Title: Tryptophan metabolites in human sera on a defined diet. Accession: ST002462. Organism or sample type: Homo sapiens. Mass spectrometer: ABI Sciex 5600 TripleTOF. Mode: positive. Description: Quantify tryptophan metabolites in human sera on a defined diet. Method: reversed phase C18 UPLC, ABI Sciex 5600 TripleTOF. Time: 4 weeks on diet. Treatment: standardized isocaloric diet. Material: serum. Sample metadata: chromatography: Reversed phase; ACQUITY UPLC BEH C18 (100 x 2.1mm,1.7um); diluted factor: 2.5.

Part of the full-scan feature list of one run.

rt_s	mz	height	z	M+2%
676	213.170	6.1e2	-	-
676	389.297	5.4e2	1	-
676	253.168	3.1e2	-	-
676	367.312	1.9e2	-	-
676	385.266	1.8e2	-	-
676	123.066	1.2e2	-	-
676	230.171	9.5e1	-	-
676	182.980	8.9e1	-	-
676	127.051	8.7e1	-	-
676	85.001	6.9e1	-	-
676	113.044	6.5e1	-	-
676	102.099	6.3e1	-	-
679	112.965	8.1e2	-	-
679	207.160	7.7e2	-	-
679	225.174	6.7e2	-	-
679	293.169	3.9e2	-	-
679	368.284	3.9e2	-	-
679	251.156	3.7e2	-	-
679	136.074	3.6e2	-	-
679	335.275	3.2e2	-	-
679	161.147	3.0e2	-	-
679	353.235	2.8e2	-	-
679	241.279	2.8e2	-	-
679	130.062	2.8e2	-	-
679	143.973	2.5e2	-	-
679	150.142	2.4e2	-	-
679	384.343	1.9e2	-	-
679	295.183	1.9e2	-	-
679	234.117	1.8e2	-	-
679	97.976	1.8e2	-	-
679	149.107	1.7e2	-	-
679	333.204	1.7e2	-	-
679	393.341	1.6e2	-	-
679	183.124	1.6e2	-	-
679	270.309	1.5e2	-	-
679	221.138	1.4e2	-	-
679	165.107	1.4e2	-	-
679	169.102	1.3e2	-	-
679	129.080	1.2e2	-	-
679	151.126	1.2e2	-	-
